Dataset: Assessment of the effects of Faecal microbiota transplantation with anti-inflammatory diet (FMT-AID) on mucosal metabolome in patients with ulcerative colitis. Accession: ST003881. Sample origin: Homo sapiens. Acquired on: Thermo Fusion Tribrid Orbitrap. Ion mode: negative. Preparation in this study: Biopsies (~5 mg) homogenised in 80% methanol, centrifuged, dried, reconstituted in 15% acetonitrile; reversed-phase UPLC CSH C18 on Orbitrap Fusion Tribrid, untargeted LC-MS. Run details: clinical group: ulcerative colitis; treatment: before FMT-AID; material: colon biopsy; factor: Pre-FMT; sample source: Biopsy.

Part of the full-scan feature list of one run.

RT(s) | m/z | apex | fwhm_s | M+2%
112 | 405.029 | 5.3e4 | 21 | -
112 | 247.965 | 4.9e4 | 14 | -
112 | 225.846 | 4.3e4 | 30 | -
112 | 291.072 | 3.1e4 | 11 | -
112 | 262.929 | 2.9e4 | 14 | -
112 | 135.035 | 2.5e4 | 18 | -
112 | 443.108 | 2.4e4 | 14 | -
112 | 191.026 | 2.2e4 | 12 | -
112 | 249.962 | 1.8e4 | 11 | -
112 | 278.987 | 1.7e4 | 9 | -
112 | 344.015 | 1.5e4 | 11 | -
112 | 244.060 | 1.4e4 | 9 | -
112 | 256.822 | 1.1e4 | 30 | -
112 | 279.767 | 1.1e4 | 30 | -
112 | 261.813 | 8.3e3 | 27 | -
114 | 173.009 | 7.7e4 | 14 | -
114 | 191.025 | 6.7e4 | 19 | -
114 | 252.900 | 6.6e4 | 12 | -
114 | 259.816 | 6.1e4 | 32 | -
114 | 218.817 | 5.8e4 | 9 | -
114 | 220.814 | 5.2e4 | 11 | -
114 | 286.882 | 4.5e4 | 11 | -
114 | 190.990 | 3.8e4 | 14 | -
114 | 184.955 | 3.2e4 | 23 | -
114 | 128.040 | 2.8e4 | 12 | -
114 | 294.868 | 2.3e4 | 11 | -
114 | 128.025 | 2.2e4 | 5 | -
114 | 443.076 | 2.2e4 | 9 | -
114 | 222.812 | 1.9e4 | 7 | -
114 | 404.131 | 1.7e4 | 11 | -
114 | 289.078 | 1.5e4 | 7 | -
114 | 331.002 | 1.4e4 | 7 | -
114 | 85.029 | 1.4e4 | 35 | -
114 | 253.827 | 1.3e4 | 30 | -
114 | 191.012 | 1.2e4 | 18 | -
114 | 394.087 | 1.2e4 | 7 | -
114 | 357.056 | 1.1e4 | 9 | -
114 | 298.906 | 1.1e4 | 9 | -
114 | 322.989 | 8.7e3 | 19 | -
116 | 288.120 | 3.8e4 | 18 | -
116 | 254.897 | 3.7e4 | 14 | -
116 | 210.017 | 3.2e4 | 14 | -
116 | 191.024 | 3.1e4 | 19 | -
116 | 348.888 | 2.4e4 | 11 | -
116 | 128.422 | 1.9e4 | 11 | -
116 | 127.650 | 1.8e4 | 12 | -
116 | 238.025 | 1.4e4 | 12 | -
116 | 126.020 | 1.3e4 | 339 | -
116 | 337.019 | 1.2e4 | 11 | -
116 | 253.982 | 9.3e3 | 7 | -
116 | 196.061 | 8.7e3 | 18 | -
116 | 190.995 | 8.1e3 | 19 | -
118 | 372.974 | 1.1e5 | 12 | -
118 | 425.005 | 7.7e4 | 11 | -
118 | 247.985 | 7.1e4 | 16 | -
118 | 247.994 | 6.6e4 | 18 | -
118 | 288.987 | 5.0e4 | 27 | -
118 | 173.539 | 4.6e4 | 14 | -
118 | 394.956 | 4.0e4 | 16 | -
118 | 311.883 | 3.8e4 | 7 | -
118 | 294.994 | 3.4e4 | 11 | -
118 | 290.945 | 3.2e4 | 35 | -
118 | 128.039 | 3.0e4 | 9 | -
118 | 310.969 | 3.0e4 | 25 | -
118 | 358.010 | 3.0e4 | 18 | -
118 | 313.880 | 2.7e4 | 7 | -
118 | 128.049 | 2.1e4 | 14 | -
118 | 350.885 | 1.9e4 | 7 | -
118 | 309.990 | 1.9e4 | 9 | -
118 | 286.056 | 1.9e4 | 12 | -
118 | 234.984 | 1.5e4 | 30 | -
118 | 386.034 | 1.2e4 | 82 | -
118 | 74.025 | 1.2e4 | 14 | -
118 | 430.085 | 1.2e4 | 7 | -
118 | 420.994 | 1.1e4 | 12 | -
118 | 128.043 | 1.1e4 | 12 | -
118 | 229.961 | 9.0e3 | 11 | -
118 | 408.026 | 8.8e3 | 7 | -
118 | 268.963 | 8.4e3 | 9 | -
119 | 227.961 | 1.2e5 | 14 | -
119 | 257.993 | 1.1e5 | 18 | -
119 | 275.018 | 1.0e5 | 71 | -
119 | 272.958 | 6.6e4 | 18 | -
119 | 435.958 | 6.6e4 | 18 | -
119 | 216.020 | 5.2e4 | 11 | -
119 | 191.049 | 4.5e4 | 23 | -
119 | 128.021 | 3.9e4 | 11 | -
119 | 287.942 | 3.6e4 | 27 | -
119 | 213.013 | 3.3e4 | 16 | -
119 | 246.935 | 2.9e4 | 11 | -
119 | 267.953 | 2.8e4 | 18 | -
119 | 191.013 | 2.6e4 | 23 | -
119 | 364.027 | 2.6e4 | 16 | -
119 | 199.941 | 2.6e4 | 27 | -
119 | 331.091 | 2.5e4 | 11 | -
119 | 457.940 | 2.2e4 | 18 | -
119 | 341.908 | 2.2e4 | 25 | -
119 | 261.023 | 1.9e4 | 7 | -
119 | 347.047 | 1.8e4 | 12 | -
119 | 322.940 | 1.7e4 | 16 | -
